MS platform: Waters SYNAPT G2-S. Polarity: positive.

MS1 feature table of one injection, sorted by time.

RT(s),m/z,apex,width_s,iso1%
283,158.1180,3.6e2,80,-
283,140.9618,2.6e2,48,-
283,226.9106,2.0e2,36,-
283,166.9335,1.9e2,49,-
286,188.9380,6.9e2,160,-
286,103.9559,4.5e2,120,-
286,282.2212,4.0e2,123,-
286,168.9188,3.3e2,61,-
286,185.9283,3.3e2,104,-
286,239.9577,3.2e2,33,-
286,234.9443,3.0e2,104,-
286,276.8849,2.0e2,20,-
290,149.9071,9.0e2,240,-
290,114.9662,4.8e2,48,-
290,192.9307,4.5e2,191,-
290,255.8791,3.3e2,40,-
290,269.1361,2.8e2,44,-
290,195.1228,2.2e2,40,-
290,158.0035,2.0e2,48,-
290,307.9419,2.0e2,64,-
290,201.9269,1.8e2,31,-
290,110.0086,1.6e2,48,-
290,131.9306,1.2e2,40,-
294,161.0966,5.0e2,44,-
294,133.9120,4.1e2,80,-
294,152.9223,3.5e2,80,-
294,261.1301,1.8e2,56,-
294,408.8517,1.8e2,35,-
294,172.9222,1.6e2,40,-
294,407.8243,1.6e2,69,-
298,219.9296,4.9e2,59,-
298,279.8623,4.6e2,44,-
298,192.9205,2.9e2,63,-
298,237.9349,2.9e2,40,-
298,144.9925,2.6e2,148,-
298,190.9547,2.6e2,28,-
298,411.7588,2.4e2,95,-
298,100.5104,2.2e2,28,-
298,159.9646,2.1e2,33,-
302,117.9351,1.7e3,278,-
302,270.9144,4.5e2,28,-
302,459.2339,4.0e2,23,-
302,206.9475,3.7e2,77,-
302,216.9325,3.7e2,84,-
302,133.0637,2.7e2,33,-
302,375.8520,2.6e2,76,-
302,115.9789,2.3e2,72,-
302,178.9097,2.3e2,100,-
302,348.8898,1.8e2,40,-
302,125.9641,1.4e2,31,-
306,142.9667,1.1e3,232,-
306,217.8600,3.7e2,127,-
306,243.8977,3.0e2,41,-
306,405.2457,2.8e2,36,-
306,369.8321,2.4e2,44,-
306,339.8326,2.3e2,59,-
306,126.9598,2.1e2,20,-
306,127.9696,2.1e2,15,-
306,257.9666,2.0e2,33,-
311,125.0044,6.5e2,15,-
311,214.9180,5.0e2,61,-
311,291.8599,5.0e2,56,-
311,381.0789,4.3e2,59,-
311,197.9089,4.0e2,80,-
311,267.1325,2.8e2,23,-
311,273.8898,2.5e2,67,-
311,210.9440,2.4e2,89,-
311,144.9846,2.4e2,25,-
311,220.9314,2.3e2,33,-
311,194.9270,1.7e2,51,-
311,176.9334,1.7e2,33,-
311,149.9552,1.7e2,72,-
311,231.1006,1.4e2,20,-
314,192.9491,1.6e3,120,13
314,172.9773,7.8e2,237,-
314,179.9909,5.5e2,33,-
314,219.8981,3.5e2,61,-
314,445.8048,2.5e2,43,-
314,207.9852,1.9e2,44,-
314,231.9598,1.9e2,89,-
314,201.0765,1.9e2,20,-
314,212.8817,1.8e2,43,-
314,162.9374,1.8e2,25,-
318,286.9209,1.3e3,267,-
318,209.9417,6.3e2,68,-
318,192.9344,5.3e2,44,-
318,365.1078,4.4e2,28,-
318,165.9223,3.3e2,59,-
318,178.1257,2.0e2,33,-
318,292.8561,2.0e2,79,-
318,347.8562,1.3e2,44,-
318,244.8988,1.2e2,20,-
322,241.8846,3.7e2,36,-
322,357.8452,2.8e2,40,-
322,218.8681,2.7e2,77,-
322,210.1126,2.7e2,33,-
322,169.9205,1.9e2,36,-
322,297.8761,1.8e2,36,-
322,110.9768,1.6e2,25,-
322,345.8531,1.2e2,20,-
326,270.9090,8.5e2,44,-
326,149.9272,3.3e2,92,-
326,288.9180,3.0e2,80,-
330,290.8585,1.4e3,105,-
330,235.1313,5.3e2,28,-
330,279.0915,4.9e2,24,-
330,262.8579,4.6e2,80,-
330,143.9809,3.6e2,136,-
330,261.1309,2.9e2,28,-
330,310.9347,2.6e2,31,-
330,226.1600,2.5e2,33,-
330,189.9451,2.1e2,40,-
330,252.8975,2.0e2,31,-
330,225.9100,2.0e2,28,-
334,756.1193,1.2e3,15,-
334,201.8874,5.1e2,84,-
334,250.9550,4.6e2,69,-
334,367.8300,3.5e2,28,-
334,173.9311,3.4e2,44,-
334,143.9597,3.2e2,100,-
334,288.8617,3.1e2,69,-
334,296.9053,3.0e2,117,-
334,458.8986,2.8e2,51,-
339,648.0105,5.1e2,20,-
339,357.8405,4.1e2,36,-
339,313.8839,3.2e2,43,-
339,308.8687,3.1e2,31,-
339,242.8897,2.5e2,23,-
339,237.9338,2.4e2,24,-
339,385.8371,2.2e2,28,-
339,273.8556,1.6e2,28,-
342,307.8615,7.4e2,163,-
342,285.8820,3.5e2,89,-
342,138.9860,3.2e2,31,-
342,449.2718,3.1e2,28,-
345,331.2089,1.3e3,23,-
345,246.8942,6.5e2,59,-
345,653.1631,5.6e2,20,-
345,783.5918,4.1e2,23,-
345,161.0973,3.3e2,23,-
345,119.9582,2.0e2,28,-
350,725.3562,1.6e3,13,83
350,715.2130,8.4e2,20,-
350,199.1811,6.5e2,23,-
350,131.9510,6.4e2,153,-
350,239.0884,4.7e2,20,-
350,197.9166,4.5e2,20,-
354,750.8657,9.4e2,16,-
358,237.1098,9.1e2,16,-
358,215.1258,6.3e2,48,-
382,812.4561,9.2e2,46,-
391,780.5532,1.5e3,37,-
391,812.3953,1.1e3,16,-
391,125.9865,8.2e2,82,-
396,165.9784,1.5e3,16,-
396,236.9388,1.2e3,46,-
396,141.9588,1.1e3,53,-
396,167.9173,1.0e3,41,-
396,158.9617,8.2e2,70,-
396,156.8904,6.3e2,66,-
399,319.1903,1.3e3,95,-
399,191.9405,1.1e3,61,-
403,785.6486,1.2e3,37,-
403,827.3964,8.7e2,34,-
403,142.9665,7.6e2,49,-
403,479.3317,7.3e2,74,-
408,766.5339,7.6e2,74,-
411,184.8860,1.0e3,78,-
411,414.2689,5.2e2,41,-
416,448.2621,1.5e3,20,-
416,215.1244,7.5e2,58,-
420,273.1460,1.5e3,20,-
420,834.5900,1.2e3,37,-
420,849.8226,1.2e3,29,-
420,399.7682,8.9e2,86,-
424,776.5548,1.2e3,37,-
424,179.0643,5.8e2,58,-
428,565.3339,1.6e3,17,-
428,412.7761,9.8e2,82,-
428,714.8682,6.4e2,49,-
428,289.1408,6.1e2,50,-
432,462.2664,1.4e3,32,-
432,458.8994,5.3e2,36,-
432,846.5100,4.8e2,49,-
436,814.5279,8.3e2,36,-
436,715.0328,5.8e2,49,-
440,426.3184,7.3e2,83,-
440,847.6019,6.2e2,32,-
440,140.9931,6.0e2,53,-
440,112.9673,5.9e2,36,-
445,171.1495,1.1e3,99,-
445,836.6119,8.8e2,46,-
445,463.2773,5.5e2,22,-
445,119.0859,5.1e2,46,-
445,263.1617,4.8e2,24,-
448,535.8241,1.7e3,29,-
448,813.6198,1.0e3,20,-
448,813.9772,8.7e2,29,-
448,750.5378,6.3e2,46,-
448,398.3397,6.2e2,58,-
448,249.1475,5.6e2,20,-
453,811.6747,1.3e3,32,-
453,697.4283,8.6e2,34,-
453,759.6382,6.9e2,37,-
453,778.5692,6.8e2,53,-
457,768.5576,1.2e3,20,-
457,653.4029,1.1e3,41,-
457,828.5571,1.1e3,37,-
457,442.5961,9.6e2,24,-
457,715.2003,7.1e2,95,-
457,215.8896,6.9e2,61,-
457,804.5623,5.7e2,34,-
460,814.6776,1.4e3,32,-
460,790.5342,7.6e2,24,-
460,740.5199,6.0e2,74,-
460,377.2307,5.7e2,29,-
460,793.5530,5.0e2,37,-
460,103.9558,4.4e2,32,-
465,117.9598,1.4e3,131,-
465,762.5761,8.9e2,37,-
465,830.5586,7.8e2,34,-
465,277.1775,6.1e2,34,-
469,333.2039,1.6e3,58,-
469,243.8846,5.3e2,61,-
469,401.2306,5.3e2,37,-
474,330.3007,1.4e3,25,-
474,564.6685,1.4e3,29,-
474,335.2194,1.4e3,38,-
474,716.5197,7.5e2,74,-
477,759.5735,1.7e3,70,-
477,520.9788,1.5e3,25,-
477,605.8960,1.3e3,22,-
482,279.0927,8.0e2,94,-
486,809.6463,1.5e3,16,-
486,734.5690,1.4e3,66,-
494,245.1541,1.3e3,21,-
494,801.6831,9.8e2,74,-
498,170.0968,1.5e3,116,-
512,785.6513,1.6e3,87,-
623,839.1472,1.6e3,33,-
626,840.0379,1.6e3,29,-
631,770.6771,1.6e3,38,-
631,836.3445,1.5e3,53,-
635,795.9068,1.7e3,29,-
643,826.5656,1.7e3,25,-
647,699.4412,1.7e3,34,-
647,682.4460,1.6e3,29,-
655,807.5292,1.6e3,90,-
660,715.9545,1.7e3,25,-
660,671.4334,1.6e3,42,-
660,802.7000,1.6e3,37,-
660,805.5382,1.6e3,49,-
660,807.1224,1.4e3,20,-
660,714.6447,1.4e3,37,-
664,748.8838,1.7e3,17,-
664,832.5399,1.7e3,25,-
664,762.5038,1.6e3,44,-
664,815.5284,1.6e3,49,-
667,820.5129,1.7e3,70,-
667,836.7827,1.4e3,41,-
667,820.9389,1.4e3,29,-
667,738.2578,1.2e3,32,-
676,731.4620,1.5e3,24,-
681,842.5355,1.6e3,34,-
681,746.4746,1.3e3,53,-
681,719.4483,1.3e3,54,-
684,721.2777,1.7e3,22,-
684,844.5559,1.5e3,32,-
684,748.4901,1.5e3,25,-
684,772.2973,1.4e3,20,-
684,743.9867,1.3e3,24,-
684,776.5141,1.3e3,29,-
684,758.9848,1.2e3,29,-
684,757.4713,1.2e3,24,-
684,743.4955,1.1e3,45,-
689,830.5362,1.7e3,41,-
689,217.1051,1.6e3,54,-
689,754.4913,1.6e3,16,-
689,785.5815,1.6e3,34,-
689,691.4331,1.5e3,20,-
689,832.5444,1.2e3,24,-
689,802.0237,1.1e3,20,108
692,738.4702,1.6e3,41,-
692,782.5107,1.5e3,33,-
692,173.0788,1.4e3,20,-
692,733.4807,1.2e3,49,-
696,775.2938,1.2e3,25,-
696,834.5406,9.3e2,49,-
709,764.5167,1.7e3,40,-
709,770.5048,1.1e3,82,-
709,810.5375,1.1e3,33,-
713,826.5377,1.5e3,61,-
713,818.5315,1.1e3,32,-
713,703.4448,1.1e3,37,-
713,718.4506,9.8e2,29,-
713,765.5022,9.3e2,50,-
713,784.5212,9.3e2,29,-
718,849.5697,1.7e3,42,-
718,382.3156,1.4e3,94,-
718,811.5322,1.3e3,24,61
718,179.0639,1.2e3,86,-
718,698.4528,1.2e3,37,-
718,740.4861,1.2e3,32,-
718,837.6197,1.2e3,54,-
718,730.4704,1.1e3,37,-
718,833.5255,1.0e3,33,-
718,813.6112,9.8e2,33,-
718,707.4464,9.2e2,20,-
718,680.4343,9.1e2,29,-
718,733.4650,9.1e2,40,-
718,768.4961,9.0e2,32,-
718,813.6804,7.9e2,69,-
721,747.4944,1.5e3,32,-
721,762.4969,1.5e3,37,89
721,773.5137,1.4e3,98,-
721,723.6372,1.2e3,20,-
721,799.5069,1.2e3,77,-
721,825.5389,9.5e2,32,-
721,708.4586,8.8e2,37,-
721,786.9031,7.3e2,37,-
725,716.4602,1.1e3,20,-
725,725.4616,9.7e2,42,-
725,684.4420,9.6e2,24,-
729,777.5052,1.3e3,33,-
729,788.5035,1.2e3,37,-
729,743.5812,9.6e2,29,-
729,785.5896,8.4e2,29,-
729,771.8976,7.4e2,21,-
733,778.5010,1.4e3,29,-
733,713.5251,1.4e3,25,55
733,770.6021,1.0e3,42,-
733,774.4861,7.4e2,29,-
738,726.4625,1.7e3,37,-
738,845.5455,1.6e3,62,-
738,687.5106,1.5e3,20,-
738,261.1108,9.6e2,45,-
738,759.4776,9.1e2,49,-
738,199.1809,8.5e2,65,-
738,772.6134,7.3e2,40,-
741,800.5277,1.2e3,40,-
741,699.5629,1.1e3,40,-
741,138.1025,8.3e2,32,-
741,808.0747,8.0e2,29,-
741,724.4869,7.4e2,40,-
746,413.2665,9.0e2,29,-
746,838.6284,6.9e2,29,-
750,173.0788,1.3e3,54,-
750,125.1078,1.2e3,82,-
750,688.5131,7.4e2,33,-
753,171.1495,1.3e3,94,-
753,695.4481,1.1e3,49,-
758,749.5041,1.1e3,29,-
758,790.6161,9.5e2,40,-
758,111.0920,7.1e2,52,-
762,794.5666,1.4e3,33,-
762,817.5532,1.2e3,40,-
762,796.0718,1.0e3,49,-
762,801.5169,8.6e2,40,-
762,820.5790,8.6e2,37,-
762,743.4679,7.4e2,32,-
766,768.4966,1.1e3,32,-
766,735.5739,1.0e3,40,-
766,814.6932,7.2e2,24,-
770,795.5018,1.5e3,37,-
770,820.5113,1.3e3,32,-
770,841.5444,1.2e3,37,-
770,834.5271,6.5e2,29,-
778,771.4818,7.1e2,37,-
790,125.0826,1.5e3,98,-
798,719.5703,1.3e3,29,-
803,194.1173,1.4e3,29,-
816,127.9795,1.2e3,25,-
819,156.8905,1.4e3,21,-
819,184.8850,1.3e3,21,-
819,101.9502,1.2e3,12,-
819,154.9904,4.8e2,32,-
819,347.8160,4.2e2,36,-
819,109.9605,3.2e2,20,-
824,116.9756,9.1e2,33,-
824,239.8894,6.1e2,13,-
824,273.8540,5.3e2,17,-
824,201.8641,5.1e2,32,-
824,220.1104,4.9e2,24,-
824,336.8608,3.4e2,17,-
828,293.8548,1.5e3,12,-
828,219.8603,2.6e2,20,-
828,186.9566,2.6e2,60,-
832,135.9925,1.5e3,56,-
832,408.7893,9.2e2,36,-
832,173.8699,8.2e2,45,-
832,136.4631,8.0e2,33,-
832,113.9409,5.9e2,41,-
832,127.4576,5.0e2,32,-
832,149.9592,3.0e2,56,-
836,124.9563,1.2e3,76,-
836,295.8375,9.3e2,33,26
836,240.3922,8.0e2,28,-
836,128.9713,7.2e2,56,-
836,196.4101,5.2e2,20,-
836,185.8938,5.2e2,53,-
